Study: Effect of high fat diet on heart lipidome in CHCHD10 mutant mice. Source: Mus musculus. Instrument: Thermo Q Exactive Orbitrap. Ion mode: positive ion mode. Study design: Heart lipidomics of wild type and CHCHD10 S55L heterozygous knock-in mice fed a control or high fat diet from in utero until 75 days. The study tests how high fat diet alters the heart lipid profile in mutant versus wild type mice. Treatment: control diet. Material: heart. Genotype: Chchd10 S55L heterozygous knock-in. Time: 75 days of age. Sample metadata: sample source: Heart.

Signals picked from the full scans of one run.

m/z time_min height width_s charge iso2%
830.053 14.82 3.8e5 12 - -
806.504 14.84 3.8e6 14 1 16
913.526 14.84 3.0e6 16 1 17
810.526 14.84 2.8e6 12 1 -
896.535 14.84 1.4e6 14 - -
832.510 14.84 7.6e5 12 - -
714.506 14.84 6.4e5 16 - -
809.681 14.84 4.0e5 14 - -
908.490 14.84 3.3e5 13 - -
826.042 14.85 5.2e5 7 - -
926.526 14.85 4.0e5 13 - -
651.533 14.85 3.9e5 8 - -
829.052 14.87 1.8e6 10 - -
890.521 14.87 7.6e5 7 - -
850.606 14.87 6.6e5 15 1 -
861.545 14.89 3.5e6 12 1 19
883.529 14.89 3.1e6 14 1 -
864.617 14.89 1.0e6 16 1 -
897.543 14.89 9.0e5 13 - -
837.541 14.89 6.0e5 25 - -
886.506 14.89 5.6e5 17 - -
965.542 14.89 4.8e5 6 - -
948.502 14.89 4.0e5 10 - -
688.179 14.89 3.3e5 8 - -
905.507 14.91 6.8e5 14 - -
961.673 14.91 5.3e5 13 1 -
899.503 14.91 5.2e5 14 1 -
549.487 14.97 5.5e5 16 1 -
888.510 14.97 4.1e5 15 - -
388.341 14.99 8.7e5 766 1 -
657.504 14.99 7.5e5 19 - -
712.489 14.99 5.7e5 9 1 -
939.541 14.99 4.3e5 10 - -
786.541 14.99 3.0e5 3 - -
818.566 15.01 5.4e6 17 1 15
854.564 15.01 3.4e6 14 1 -
870.539 15.01 8.9e5 14 1 -
618.516 15.01 6.0e5 27 - -
756.480 15.01 5.6e5 12 1 -
841.554 15.01 4.1e5 14 - -
764.558 15.03 3.4e6 12 1 15
626.214 15.03 1.1e6 16 - -
648.504 15.03 4.4e5 9 - -
802.534 15.05 5.4e6 13 1 -
818.508 15.05 1.5e6 13 1 -
840.547 15.05 3.9e5 16 - -
889.641 15.05 3.3e5 9 - -
890.643 15.05 3.3e5 7 - -
826.476 15.07 3.1e6 13 1 18
557.456 15.07 3.1e5 12 - -
844.439 15.07 3.0e5 12 - -
832.483 15.09 2.1e6 14 1 18
721.584 15.09 1.3e6 13 - -
504.438 15.09 9.6e5 9 1 -
482.456 15.09 7.6e5 12 1 -
647.502 15.09 7.5e5 13 - -
692.520 15.09 7.3e5 11 1 -
627.215 15.09 6.5e5 15 - -
644.457 15.09 5.9e5 15 - -
887.509 15.09 5.1e5 26 - -
769.496 15.09 4.9e5 19 - -
668.544 15.09 4.7e5 15 1 -
628.212 15.09 4.6e5 14 1 -
366.372 15.11 3.8e6 11 1 3
711.540 15.11 3.5e6 12 1 10
792.516 15.11 2.2e6 13 1 -
464.445 15.11 1.7e6 12 1 -
727.513 15.11 6.3e5 12 1 -
673.501 15.11 4.5e5 12 1 -
848.457 15.11 3.3e5 14 1 -
917.460 15.11 3.2e5 13 1 -
520.412 15.11 3.0e5 8 1 -
760.512 15.13 2.7e6 14 1 -
814.496 15.13 6.2e5 12 1 -
652.549 15.13 3.9e5 27 1 -
629.474 15.15 5.8e5 13 1 -
722.588 15.15 5.8e5 15 - -
857.515 15.15 3.4e5 11 - -
790.571 15.17 2.9e6 19 1 13
643.453 15.17 1.3e6 14 - -
607.492 15.17 1.3e6 15 1 10
826.594 15.17 1.3e6 26 1 -
666.530 15.17 7.7e5 14 1 -
659.427 15.17 6.2e5 16 1 -
631.489 15.17 5.0e5 12 1 -
812.554 15.17 3.2e5 5 - -
650.535 15.17 3.0e5 14 1 -
638.498 15.18 4.9e6 19 1 -
760.485 15.22 1.7e6 9 1 -
824.576 15.22 1.1e6 13 1 -
340.356 15.22 1.0e6 9 1 -
621.470 15.22 6.8e5 16 1 -
776.460 15.22 3.5e5 9 1 -
787.532 15.24 6.6e5 15 - -
447.346 15.24 4.4e5 21 - -
862.507 15.24 4.4e5 20 - -
665.513 15.24 4.3e5 11 - -
810.601 15.26 8.3e5 12 1 -
1195.328 15.26 6.5e5 10 - -
906.508 15.26 4.8e5 21 - -
859.594 15.26 4.4e5 10 - -
991.635 15.26 3.9e5 7 - -
815.574 15.28 3.8e6 14 1 -
889.526 15.28 3.1e6 19 1 19
740.514 15.28 1.4e6 14 - -
805.050 15.30 2.3e6 12 1 -
786.528 15.30 1.2e6 17 - -
1196.334 15.30 9.1e5 10 - -
801.538 15.30 5.6e5 10 2 -
781.990 15.30 5.3e5 10 - -
836.549 15.30 4.5e5 13 - -
872.534 15.32 2.2e6 16 - -
1195.829 15.32 1.5e6 8 - -
840.622 15.32 1.1e6 19 - -
905.503 15.32 7.2e5 20 - -
852.557 15.34 5.0e6 15 1 -
633.508 15.34 1.4e6 29 - -
793.558 15.34 1.2e6 15 2 -
664.513 15.34 1.2e6 31 - -
937.677 15.34 1.2e6 13 - -
866.522 15.34 1.1e6 15 1 75
569.541 15.34 9.9e5 12 - -
846.597 15.34 6.7e5 13 - -
851.551 15.34 5.8e5 12 - -
861.545 15.36 1.7e6 14 1 27
1184.840 15.36 9.0e5 6 2 -
824.528 15.36 5.8e5 6 - -
589.481 15.36 5.7e5 13 - -
718.538 15.38 1.4e6 16 1 -
883.533 15.38 1.2e6 16 - -
782.728 15.38 7.9e5 8 - -
884.493 15.38 5.4e5 13 - -
941.537 15.38 5.4e5 14 - -
902.525 15.38 4.3e5 16 - -
601.518 15.40 3.5e6 24 1 13
878.573 15.40 3.1e6 14 1 -
762.507 15.40 2.1e6 13 1 -
874.541 15.40 8.5e5 28 1 -
841.624 15.40 6.7e5 21 - -
665.518 15.40 6.0e5 12 - -
410.761 15.40 5.2e5 10 - -
688.489 15.42 9.6e5 14 - -
634.510 15.42 6.3e5 29 - -
938.679 15.42 5.3e5 14 - -
991.487 15.42 3.0e5 24 - -
590.483 15.44 4.4e5 22 - -
624.519 15.44 3.5e5 7 - -
882.598 15.46 4.9e6 14 1 17
838.534 15.46 6.0e5 9 1 -
844.581 15.46 4.6e5 20 - -
724.630 15.46 4.4e5 10 1 -
557.455 15.46 3.0e5 9 - -
747.516 15.48 4.2e6 13 1 13
668.545 15.48 6.0e5 10 1 -
689.495 15.48 4.1e5 12 - -
701.556 15.48 3.1e5 15 - -
769.498 15.49 6.2e6 13 1 14
715.574 15.49 9.7e5 15 1 -
704.522 15.49 3.4e5 9 - -
887.561 15.51 1.4e6 14 1 -
785.467 15.51 9.7e5 12 1 -
791.479 15.51 9.0e5 11 1 -
591.497 15.51 6.0e5 12 1 -
468.513 15.51 6.0e5 14 1 -
631.490 15.51 5.7e5 12 - -
678.567 15.51 3.6e5 13 1 -
931.527 15.51 3.6e5 9 - -
651.536 15.51 3.4e5 23 - -
348.070 15.51 3.1e5 23 - -
673.502 15.51 3.0e5 11 - -
904.589 15.53 3.3e6 13 1 18
627.534 15.53 2.9e6 12 1 10
632.527 15.53 1.2e6 20 - -
615.498 15.53 8.9e5 15 1 -
925.516 15.53 3.4e5 11 1 -
553.389 15.55 2.4e6 16 1 5
909.545 15.55 2.1e6 11 1 17
720.496 15.55 1.6e6 13 1 12
741.553 15.55 1.3e6 21 1 8
873.541 15.55 1.1e6 28 - -
576.466 15.55 1.0e6 15 1 -
569.363 15.55 8.4e5 19 1 -
1197.745 15.55 8.2e5 12 1 -
655.491 15.55 7.1e5 16 1 -
1046.659 15.55 5.3e5 11 1 20
313.273 15.55 4.8e5 15 1 -
619.515 15.55 3.5e5 15 - -
742.476 15.55 3.3e5 11 - -
890.573 15.57 2.2e6 13 1 19
613.518 15.57 1.9e6 13 1 9
1167.702 15.57 7.3e5 16 1 44
575.444 15.57 6.1e5 16 1 -
773.532 15.57 6.1e5 16 - -
585.358 15.57 3.9e5 14 - -
604.497 15.57 3.9e5 14 - -
589.460 15.57 3.3e5 14 1 -
751.511 15.57 3.2e5 12 - -
795.513 15.59 1.5e6 20 1 -
895.529 15.59 1.3e6 12 1 20
565.431 15.59 6.2e5 16 - -
